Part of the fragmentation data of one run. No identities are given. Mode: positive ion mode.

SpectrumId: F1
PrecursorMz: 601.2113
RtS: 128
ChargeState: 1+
peak_mz: [151.0411, 157.0504, 167.0355, 167.0714, 169.0506, 181.0496, 205.0504, 213.0755, 225.0790, 249.1155, 357.1215, 447.3524, 601.2099]
RelativeIntensity: [30, 4, 5, 6, 4, 100, 23, 12, 4, 18, 18, 4, 79]

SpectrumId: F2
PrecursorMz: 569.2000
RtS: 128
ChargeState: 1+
peak_mz: [175.0365, 181.0496, 189.0914, 219.1015, 220.1051, 569.1990]
RelativeIntensity: [19, 11, 10, 100, 8, 21]

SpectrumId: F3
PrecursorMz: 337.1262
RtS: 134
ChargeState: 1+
peak_mz: [98.9764, 99.0450, 109.0659, 123.0436, 158.9981, 167.0704, 181.0499, 207.1046, 219.1048, 232.0702, 233.0735, 249.1121, 249.1496, 305.0977, 306.1074, 321.1362, 337.1296]
RelativeIntensity: [5, 5, 4, 4, 4, 9, 6, 4, 4, 100, 16, 10, 7, 28, 4, 5, 57]

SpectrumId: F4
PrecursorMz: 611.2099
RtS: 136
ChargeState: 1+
peak_mz: [71.0499, 81.0342, 85.0289, 151.0410, 155.0717, 167.0718, 175.0370, 181.0495, 182.0544, 249.1126, 251.0923, 581.2072, 611.2073]
RelativeIntensity: [4, 4, 5, 11, 5, 4, 39, 100, 7, 19, 5, 8, 37]

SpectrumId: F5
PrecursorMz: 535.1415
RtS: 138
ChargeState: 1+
peak_mz: [85.0284, 103.0390, 107.0503, 127.0392, 145.0861, 163.0773, 167.0703, 181.0496, 192.0393, 195.1017, 196.1080, 291.1194, 535.1417]
RelativeIntensity: [6, 5, 6, 6, 8, 10, 22, 4, 11, 100, 7, 10, 18]

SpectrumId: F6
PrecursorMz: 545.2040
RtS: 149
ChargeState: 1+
peak_mz: [85.0288, 129.0199, 137.0598, 145.0879, 149.0612, 151.0391, 161.0610, 167.0726, 171.0309, 177.0571, 179.0725, 181.0494, 181.0873, 181.1239, 182.0554, 193.0885, 195.0688, 205.0472, 207.0681, 267.1600, 301.1108, 545.2005]
RelativeIntensity: [5, 12, 27, 7, 6, 32, 5, 38, 18, 13, 6, 71, 5, 5, 4, 4, 4, 26, 29, 15, 19, 100]

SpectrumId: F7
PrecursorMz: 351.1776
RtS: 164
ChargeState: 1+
peak_mz: [93.0698, 99.0440, 107.0501, 107.0856, 109.0648, 119.0869, 123.0805, 125.0602, 125.0963, 135.0805, 149.0960, 153.0913, 165.0930, 167.1066, 183.1045, 195.1014, 223.1343, 293.1402, 293.1770, 315.1995, 333.1721, 333.2102]
RelativeIntensity: [45, 100, 46, 47, 43, 46, 63, 45, 55, 45, 58, 47, 47, 47, 45, 45, 60, 43, 90, 44, 77, 56]

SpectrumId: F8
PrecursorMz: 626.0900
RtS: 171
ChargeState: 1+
peak_mz: [137.0610, 151.0403, 151.0760, 167.0718, 169.0494, 175.0370, 181.0495, 182.0547, 184.0731, 189.0932, 205.0501, 207.0679, 213.1420, 219.0664, 232.0734, 252.9818, 280.9778, 287.1297, 331.1589, 385.1338, 397.0254, 399.1467]
RelativeIntensity: [8, 14, 25, 7, 39, 26, 100, 9, 44, 7, 21, 8, 31, 8, 23, 7, 23, 6, 25, 18, 7, 14]

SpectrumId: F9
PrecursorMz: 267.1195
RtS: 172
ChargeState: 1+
peak_mz: [71.0493, 81.0699, 93.0697, 95.0854, 99.0439, 107.0856, 109.0648, 121.1027, 123.0805, 131.0855, 135.0804, 145.1013, 171.1169, 173.0960, 181.1249, 189.1278, 191.1067, 209.1172, 231.1376, 245.0465, 249.1118, 249.1481]
RelativeIntensity: [38, 43, 51, 49, 79, 58, 38, 40, 61, 51, 38, 74, 73, 53, 44, 56, 100, 62, 89, 87, 79, 100]

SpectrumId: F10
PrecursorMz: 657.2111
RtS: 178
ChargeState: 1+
peak_mz: [181.0495, 205.0471, 206.0503, 218.0581, 333.0622, 347.1505, 347.1876, 349.1671, 349.2032, 657.2113]
RelativeIntensity: [10, 100, 11, 5, 11, 9, 5, 15, 5, 15]

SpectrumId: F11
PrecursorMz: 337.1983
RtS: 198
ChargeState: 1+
peak_mz: [71.0499, 81.0699, 85.0655, 93.0706, 95.0490, 95.0853, 99.0439, 107.0501, 107.0855, 109.0647, 111.0815, 119.0869, 121.0660, 121.1025, 123.0803, 125.0960, 127.1132, 133.1027, 143.1082, 151.0771, 153.0913, 337.1975]
RelativeIntensity: [3, 4, 3, 3, 5, 4, 5, 3, 5, 6, 3, 3, 3, 3, 5, 7, 4, 3, 3, 3, 4, 100]

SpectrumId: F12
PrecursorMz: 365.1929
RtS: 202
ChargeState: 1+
peak_mz: [71.0499, 81.0700, 83.0499, 93.0698, 95.0500, 95.0853, 97.0657, 99.0439, 101.0606, 107.0855, 109.0646, 119.0868, 123.0418, 123.0804, 125.0976, 135.0806, 149.0963, 165.0902, 167.0717, 183.1039, 267.1608, 347.1860]
RelativeIntensity: [43, 49, 45, 71, 51, 67, 41, 100, 45, 57, 64, 46, 82, 64, 59, 51, 50, 51, 44, 44, 42, 48]

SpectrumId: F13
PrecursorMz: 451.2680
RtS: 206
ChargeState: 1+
peak_mz: [59.0495, 89.0596, 95.0501, 95.0863, 99.0450, 105.0347, 107.0866, 109.0661, 123.0437, 123.0819, 125.0978, 133.0862, 165.0931, 183.1044, 191.1077, 225.1135, 251.1295, 265.1458, 309.1360, 335.1496, 335.1886, 393.2271]
RelativeIntensity: [43, 63, 34, 36, 74, 41, 42, 36, 46, 50, 73, 46, 39, 35, 39, 50, 39, 36, 38, 33, 100, 65]

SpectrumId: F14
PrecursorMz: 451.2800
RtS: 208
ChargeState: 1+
peak_mz: [59.0495, 71.0498, 89.0595, 95.0863, 97.0654, 97.1019, 99.0441, 107.0864, 109.0656, 109.1022, 123.0435, 123.0817, 125.0960, 135.0816, 153.0925, 165.0906, 173.1192, 217.1434, 265.1444, 335.1817, 393.2265, 451.2745]
RelativeIntensity: [8, 6, 10, 7, 6, 7, 11, 7, 6, 7, 10, 6, 15, 6, 6, 8, 10, 11, 8, 15, 10, 100]

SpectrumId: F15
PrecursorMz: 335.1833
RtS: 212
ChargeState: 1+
peak_mz: [59.0499, 81.0706, 85.0655, 93.0707, 95.0498, 95.0863, 97.0657, 99.0440, 105.0710, 107.0865, 109.0660, 119.0869, 123.0819, 125.0974, 135.0823, 149.0978, 151.0768, 159.1186, 277.1809, 317.1770, 317.2151, 335.1874]
RelativeIntensity: [4, 4, 4, 5, 3, 5, 4, 6, 3, 6, 5, 4, 4, 5, 4, 4, 4, 3, 4, 4, 5, 100]

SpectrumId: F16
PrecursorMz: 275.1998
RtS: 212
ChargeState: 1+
peak_mz: [55.0547, 67.0544, 69.0700, 79.0542, 81.0699, 91.0541, 93.0697, 95.0854, 105.0699, 107.0855, 109.1012, 119.0855, 121.1012, 131.0855, 133.1012, 145.1013, 147.1168, 149.0966, 159.1169, 211.9272, 229.9341, 257.1902]
RelativeIntensity: [30, 28, 27, 35, 51, 44, 78, 44, 92, 54, 33, 84, 40, 30, 100, 41, 71, 35, 37, 32, 26, 28]

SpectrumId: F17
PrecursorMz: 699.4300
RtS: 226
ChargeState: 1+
peak_mz: [81.0340, 87.0447, 89.0605, 95.0496, 137.0614, 167.0713, 177.0568, 229.0774, 269.1092, 333.1758, 351.1904, 369.1525, 369.1940, 370.1973, 387.2044, 388.2133]
RelativeIntensity: [7, 4, 12, 5, 10, 4, 9, 9, 9, 4, 13, 5, 100, 22, 33, 4]

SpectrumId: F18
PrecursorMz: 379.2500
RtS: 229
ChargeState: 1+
peak_mz: [71.0494, 81.0698, 93.0697, 95.0852, 99.0441, 107.0853, 109.0649, 109.1010, 119.0856, 121.1025, 123.0423, 125.0962, 127.1116, 133.1013, 135.0820, 145.1031, 147.1185, 153.0910, 155.1085, 209.1200, 265.1449, 379.2519]
RelativeIntensity: [51, 53, 51, 53, 71, 60, 47, 50, 55, 43, 46, 62, 88, 55, 42, 41, 44, 56, 41, 66, 41, 100]

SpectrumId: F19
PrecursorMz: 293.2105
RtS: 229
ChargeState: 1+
peak_mz: [67.0545, 71.0858, 81.0707, 93.0698, 95.0854, 99.0440, 99.0803, 107.0855, 109.1013, 119.0857, 121.1027, 123.0805, 125.0597, 125.0962, 127.1119, 137.0961, 147.1169, 149.0962, 151.1117, 275.2045, 277.2200, 293.2148]
RelativeIntensity: [58, 48, 82, 76, 98, 53, 69, 96, 63, 71, 60, 63, 50, 70, 51, 50, 57, 67, 67, 65, 53, 100]

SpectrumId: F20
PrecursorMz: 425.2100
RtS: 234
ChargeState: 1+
peak_mz: [59.0495, 71.0500, 81.0706, 83.0492, 93.0699, 95.0492, 95.0853, 99.0441, 107.0855, 109.0647, 109.1023, 111.0816, 119.0868, 123.0805, 125.0976, 135.0823, 149.0982, 163.1136, 165.0909, 181.0862, 183.1039, 211.0945]
RelativeIntensity: [69, 48, 52, 57, 64, 58, 94, 100, 87, 60, 54, 52, 45, 62, 79, 49, 51, 54, 58, 56, 53, 58]

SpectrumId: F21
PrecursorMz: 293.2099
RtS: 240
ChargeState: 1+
peak_mz: [67.0545, 71.0857, 81.0699, 93.0698, 95.0490, 95.0853, 97.1010, 99.0804, 107.0854, 109.1011, 119.0855, 121.1011, 123.0805, 125.0961, 133.1012, 137.0962, 149.0961, 151.1116, 163.1115, 209.1172, 275.1998, 277.2195]
RelativeIntensity: [51, 41, 55, 62, 100, 64, 34, 39, 56, 48, 33, 49, 33, 36, 34, 34, 37, 84, 54, 55, 48, 66]

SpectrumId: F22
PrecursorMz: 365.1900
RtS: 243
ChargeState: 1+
peak_mz: [69.0706, 71.0499, 71.0862, 81.0705, 93.0706, 95.0500, 95.0855, 99.0440, 107.0867, 109.0657, 109.1021, 119.0870, 123.0435, 123.0818, 125.0963, 133.1026, 135.0824, 145.1022, 165.0921, 173.1193, 183.1042, 343.8869]
RelativeIntensity: [52, 66, 59, 52, 78, 87, 100, 91, 86, 52, 62, 79, 77, 63, 90, 57, 62, 53, 56, 66, 53, 58]

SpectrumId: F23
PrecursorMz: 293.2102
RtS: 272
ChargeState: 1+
peak_mz: [67.0544, 69.0702, 71.0858, 81.0699, 83.0856, 93.0697, 95.0492, 95.0854, 99.0803, 107.0489, 107.0855, 109.1012, 119.0855, 121.1013, 133.1012, 149.0979, 151.1119, 159.1167, 161.0959, 163.1116, 177.1274, 275.1994]
RelativeIntensity: [52, 48, 86, 67, 53, 75, 52, 71, 68, 48, 52, 52, 58, 61, 62, 52, 88, 48, 83, 84, 83, 100]

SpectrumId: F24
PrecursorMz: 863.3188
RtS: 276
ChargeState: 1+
peak_mz: [81.0343, 89.0596, 117.0344, 137.0597, 145.0284, 151.0771, 175.0778, 177.0546, 178.0577, 203.1096]
RelativeIntensity: [7, 7, 5, 25, 42, 7, 6, 100, 8, 7]

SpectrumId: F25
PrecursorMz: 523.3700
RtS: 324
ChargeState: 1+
peak_mz: [57.0703, 67.0544, 69.0701, 71.0857, 81.0699, 83.0855, 89.0597, 93.0698, 95.0854, 97.1010, 107.0855, 109.1012, 111.0804, 119.0856, 121.1012, 123.1167, 125.0961, 127.1116, 133.1029, 135.1169, 227.1272, 523.3654]
RelativeIntensity: [37, 51, 44, 59, 93, 41, 46, 74, 98, 56, 85, 95, 36, 38, 56, 38, 100, 44, 45, 39, 47, 69]

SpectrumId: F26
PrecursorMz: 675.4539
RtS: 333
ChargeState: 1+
peak_mz: [57.0703, 69.0706, 71.0857, 81.0698, 83.0856, 89.0596, 93.0697, 95.0854, 97.1011, 105.0708, 107.0854, 109.1010, 121.1024, 123.0819, 125.0961, 133.0858, 133.1012, 149.0979, 189.1143, 227.1279, 267.1213, 447.3547]
RelativeIntensity: [54, 42, 46, 81, 55, 87, 58, 82, 67, 40, 89, 100, 42, 44, 81, 60, 45, 39, 49, 76, 45, 41]

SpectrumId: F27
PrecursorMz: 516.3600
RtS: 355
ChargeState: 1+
peak_mz: [59.0608, 235.1301, 261.1196, 261.1453, 262.1534, 361.1978]
RelativeIntensity: [9, 16, 5, 100, 10, 6]

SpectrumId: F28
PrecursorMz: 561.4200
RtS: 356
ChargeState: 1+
peak_mz: [57.0706, 90.9764, 158.9652, 164.1158, 233.1176, 263.1650, 277.1450, 305.1747, 307.1863, 561.4127]
RelativeIntensity: [3, 15, 5, 2, 4, 3, 13, 11, 59, 100]

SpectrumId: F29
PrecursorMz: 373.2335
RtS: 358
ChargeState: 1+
peak_mz: [90.9765, 103.0754, 158.9653, 327.2264, 328.2310, 373.2383]
RelativeIntensity: [100, 4, 5, 84, 26, 16]

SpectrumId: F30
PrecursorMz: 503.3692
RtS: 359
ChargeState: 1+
peak_mz: [69.0706, 90.9773, 158.9642, 162.9994, 190.9046, 205.0907, 219.0990, 233.0778, 233.1143, 235.1333, 249.1257, 249.1500, 319.1512, 375.2144, 376.2148, 431.2769, 487.3434, 503.3702]
RelativeIntensity: [5, 8, 42, 9, 8, 6, 63, 7, 43, 12, 10, 40, 10, 38, 6, 12, 7, 100]

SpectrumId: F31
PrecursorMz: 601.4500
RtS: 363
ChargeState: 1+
peak_mz: [66.0098, 81.0705, 89.0604, 90.9772, 111.0810, 183.8447, 195.8732, 317.1714, 318.1789, 333.1689, 345.2041, 346.2090, 390.4173, 594.0129, 601.4459]
RelativeIntensity: [5, 6, 5, 10, 9, 6, 5, 100, 12, 6, 71, 9, 6, 6, 52]

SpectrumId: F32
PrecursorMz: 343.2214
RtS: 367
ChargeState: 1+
peak_mz: [63.9433, 80.9484, 89.0605, 90.9774, 91.9259, 107.9668, 133.0869, 147.8941, 163.0772, 299.1996, 308.1355, 327.2048, 343.2221]
RelativeIntensity: [3, 7, 23, 18, 4, 47, 16, 5, 6, 21, 5, 4, 100]

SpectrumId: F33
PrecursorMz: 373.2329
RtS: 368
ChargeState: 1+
peak_mz: [90.9766, 158.9653, 327.2263, 328.2303]
RelativeIntensity: [100, 5, 95, 24]

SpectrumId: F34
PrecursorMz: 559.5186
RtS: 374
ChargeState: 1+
peak_mz: [82.9112, 90.9774, 263.7664, 559.5167]
RelativeIntensity: [4, 18, 4, 100]

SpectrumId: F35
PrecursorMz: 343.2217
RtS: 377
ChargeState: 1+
peak_mz: [80.9486, 89.0603, 90.9766, 105.0344, 106.9516, 107.9669, 131.0712, 133.0871, 163.0758, 299.1970, 327.2050, 343.2217]
RelativeIntensity: [4, 13, 26, 3, 3, 35, 3, 6, 4, 6, 4, 100]

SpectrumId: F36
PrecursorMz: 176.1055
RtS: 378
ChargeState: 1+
peak_mz: [82.0526, 88.0216, 90.9772, 93.0451, 94.0531, 95.0611, 107.9679, 108.0690, 119.0503, 134.0713, 135.0046, 135.0794, 153.0913, 161.0855, 176.1077]
RelativeIntensity: [42, 34, 8, 5, 7, 13, 36, 4, 6, 54, 4, 100, 4, 5, 52]

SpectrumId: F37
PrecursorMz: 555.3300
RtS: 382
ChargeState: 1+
peak_mz: [80.9486, 89.0605, 90.9774, 91.9250, 158.9652, 216.9245, 217.0838, 226.9537, 284.8171, 322.1980, 441.2221, 497.2784, 498.2840]
RelativeIntensity: [18, 6, 21, 8, 10, 5, 16, 7, 5, 5, 8, 100, 42]

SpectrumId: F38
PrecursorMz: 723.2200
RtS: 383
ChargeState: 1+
peak_mz: [77.9097, 90.9771, 135.9080, 197.9514, 288.8962, 519.2619, 520.2739]
RelativeIntensity: [5, 14, 8, 8, 6, 100, 39]

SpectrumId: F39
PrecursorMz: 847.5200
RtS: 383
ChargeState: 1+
peak_mz: [147.9476, 235.1157, 301.8586, 327.2322, 373.2393, 422.4485, 481.0861, 519.2620, 520.2638, 711.6906, 835.8961]
RelativeIntensity: [5, 5, 6, 6, 20, 6, 6, 100, 44, 7, 7]

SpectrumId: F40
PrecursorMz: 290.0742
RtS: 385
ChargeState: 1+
peak_mz: [109.1017, 163.0185, 265.0461, 267.0583, 268.0644, 269.0603, 290.0772]
RelativeIntensity: [7, 13, 25, 100, 13, 37, 14]

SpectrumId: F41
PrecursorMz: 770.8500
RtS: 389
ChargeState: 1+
peak_mz: [90.9765, 91.9276, 158.9640, 226.9517, 285.1468, 287.0384, 294.9424, 362.9294, 526.7806, 552.0377, 641.0637]
RelativeIntensity: [83, 15, 78, 100, 8, 7, 9, 8, 7, 8, 8]

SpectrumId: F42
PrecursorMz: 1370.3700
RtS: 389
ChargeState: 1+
peak_mz: [73.0476, 91.0572, 167.0574, 225.0447, 285.0138, 286.0109, 299.0656, 300.0634, 301.0636, 355.0691, 356.0742, 357.0755, 359.0342, 360.0365, 371.1082, 474.0759, 492.8073, 578.8142, 633.9614, 655.0333, 990.5876, 1360.5969]
RelativeIntensity: [27, 100, 30, 11, 44, 10, 44, 12, 11, 59, 25, 10, 41, 30, 9, 8, 9, 9, 8, 8, 9, 8]

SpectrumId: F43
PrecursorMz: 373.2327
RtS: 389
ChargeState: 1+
peak_mz: [90.9766, 327.2265, 328.2299, 373.2357]
RelativeIntensity: [100, 92, 29, 20]

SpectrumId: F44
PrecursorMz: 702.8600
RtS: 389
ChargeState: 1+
peak_mz: [90.9767, 158.9642, 226.9515, 294.9413, 397.9308, 600.6413]
RelativeIntensity: [100, 83, 92, 16, 5, 5]

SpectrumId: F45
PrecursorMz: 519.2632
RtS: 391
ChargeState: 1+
peak_mz: [80.9485, 87.8637, 90.9776, 107.9680, 127.9294, 315.1950, 343.2252, 505.5149, 519.2632]
RelativeIntensity: [9, 4, 8, 5, 4, 16, 6, 6, 100]

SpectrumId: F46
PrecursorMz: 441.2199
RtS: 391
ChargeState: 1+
peak_mz: [57.0706, 59.0611, 90.9765, 91.9252, 98.0359, 143.0177, 158.9663, 178.8544, 247.0151, 271.1558, 327.2264, 328.2348, 373.2314, 374.2346, 382.4211, 430.3391]
RelativeIntensity: [4, 22, 100, 5, 4, 5, 8, 5, 5, 5, 98, 26, 90, 34, 5, 5]

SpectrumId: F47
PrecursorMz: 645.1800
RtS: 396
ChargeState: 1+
peak_mz: [84.0466, 90.9767, 115.0310, 171.2005, 175.0533, 302.6925, 327.2322, 343.2255, 373.2318, 374.2416]
RelativeIntensity: [6, 70, 7, 9, 7, 7, 70, 9, 100, 30]

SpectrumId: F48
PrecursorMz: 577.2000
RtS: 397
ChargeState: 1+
peak_mz: [90.9766, 91.9267, 106.8498, 180.8705, 327.2267, 328.2342, 373.2325, 374.2421, 441.2221, 455.3263]
RelativeIntensity: [67, 7, 5, 5, 70, 12, 100, 25, 6, 6]

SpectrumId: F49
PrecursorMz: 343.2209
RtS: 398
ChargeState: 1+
peak_mz: [89.0604, 90.9765, 105.0345, 107.9668, 116.0145, 133.0867, 152.9044, 256.1322, 299.1996, 343.2217]
RelativeIntensity: [14, 21, 3, 19, 3, 5, 3, 3, 13, 100]

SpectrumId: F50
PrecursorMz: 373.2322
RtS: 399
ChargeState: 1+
peak_mz: [90.9766, 91.9249, 327.2263, 328.2302, 373.2350]
RelativeIntensity: [93, 4, 100, 27, 23]

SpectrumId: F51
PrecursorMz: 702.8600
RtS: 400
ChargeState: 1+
peak_mz: [90.9765, 158.9641, 226.9313, 226.9513, 227.9567, 294.9430, 362.9307]
RelativeIntensity: [83, 75, 6, 100, 4, 13, 6]

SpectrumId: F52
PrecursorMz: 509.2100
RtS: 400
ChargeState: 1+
peak_mz: [73.0253, 73.0293, 89.0601, 90.9766, 91.9261, 133.0878, 259.2452, 318.7013, 327.2264, 328.2357, 373.2324, 374.2430]
RelativeIntensity: [4, 4, 7, 83, 5, 7, 5, 5, 100, 27, 87, 25]

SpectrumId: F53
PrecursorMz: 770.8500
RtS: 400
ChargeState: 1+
peak_mz: [90.9765, 158.9641, 226.9513, 294.9420, 362.9285, 603.3331]
RelativeIntensity: [71, 60, 100, 15, 11, 5]

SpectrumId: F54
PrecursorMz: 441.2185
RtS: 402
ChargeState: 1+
peak_mz: [59.0612, 90.9766, 170.9664, 327.2266, 328.2350, 373.2321, 374.2424]
RelativeIntensity: [7, 91, 8, 100, 22, 78, 17]

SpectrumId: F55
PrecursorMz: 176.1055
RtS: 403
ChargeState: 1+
peak_mz: [62.9825, 82.0535, 88.0215, 90.9773, 94.0533, 95.0613, 107.9669, 134.0713, 135.0042, 135.0793, 136.0882, 153.0916, 176.1077]
RelativeIntensity: [5, 28, 39, 15, 7, 18, 38, 74, 5, 100, 6, 6, 60]

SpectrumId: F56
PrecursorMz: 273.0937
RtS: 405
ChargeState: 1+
peak_mz: [50.0173, 62.9828, 71.0495, 90.9770, 118.9730, 121.1026, 150.1026, 201.1668, 203.1452, 233.0791, 273.0937]
RelativeIntensity: [1, 1, 1, 1, 1, 1, 8, 1, 1, 3, 100]

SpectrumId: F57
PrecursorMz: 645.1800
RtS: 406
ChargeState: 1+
peak_mz: [71.0473, 90.9765, 91.9280, 129.9605, 165.9303, 182.0818, 221.8900, 255.9342, 327.2254, 328.2341, 354.2218, 357.8525, 373.2320, 374.2412, 393.3062, 509.2169, 614.9680]
RelativeIntensity: [5, 71, 7, 7, 7, 7, 6, 7, 86, 14, 9, 7, 100, 10, 8, 7, 8]

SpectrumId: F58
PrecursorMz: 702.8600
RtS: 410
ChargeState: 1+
peak_mz: [90.9765, 158.9661, 226.9511, 294.9430]
RelativeIntensity: [85, 75, 100, 11]

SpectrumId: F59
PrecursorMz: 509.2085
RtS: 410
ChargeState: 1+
peak_mz: [89.0604, 90.9765, 91.9273, 327.2259, 328.2349, 373.2324, 374.2415, 386.3245]
RelativeIntensity: [7, 71, 4, 100, 22, 71, 21, 4]

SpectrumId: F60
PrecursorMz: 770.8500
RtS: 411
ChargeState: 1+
peak_mz: [90.9765, 158.9639, 226.9513, 294.9391, 362.9292]
RelativeIntensity: [74, 80, 100, 21, 5]

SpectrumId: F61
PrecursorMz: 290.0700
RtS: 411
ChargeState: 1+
peak_mz: [62.8990, 71.0864, 90.9769, 124.0969, 139.9240, 160.9899, 163.0192, 166.9709, 265.0468, 267.0592, 268.0635, 269.0572]
RelativeIntensity: [5, 6, 6, 7, 6, 6, 13, 9, 27, 100, 13, 41]

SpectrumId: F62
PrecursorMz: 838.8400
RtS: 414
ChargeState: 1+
peak_mz: [73.0291, 90.9774, 158.9662, 226.9514, 294.9434, 362.9294]
RelativeIntensity: [6, 65, 69, 100, 18, 7]

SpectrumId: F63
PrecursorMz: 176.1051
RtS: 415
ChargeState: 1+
peak_mz: [58.0659, 62.9823, 68.0333, 82.0526, 88.0216, 90.9771, 93.0450, 94.0530, 95.0611, 107.9667, 109.0770, 119.0496, 134.0712, 135.0046, 135.0792, 136.0879, 161.0838, 176.1075]
RelativeIntensity: [4, 6, 4, 37, 31, 14, 5, 7, 24, 54, 5, 7, 76, 7, 100, 20, 8, 67]

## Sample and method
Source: Homo sapiens
MS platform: Q Exactive
Study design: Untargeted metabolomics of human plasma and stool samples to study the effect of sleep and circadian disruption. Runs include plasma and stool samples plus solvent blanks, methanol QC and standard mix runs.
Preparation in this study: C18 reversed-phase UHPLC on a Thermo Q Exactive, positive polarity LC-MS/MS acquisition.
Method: C18 RP-UHPLC, positive mode, Q Exactive
Material: feces
Dataset: ONR HumanStudy
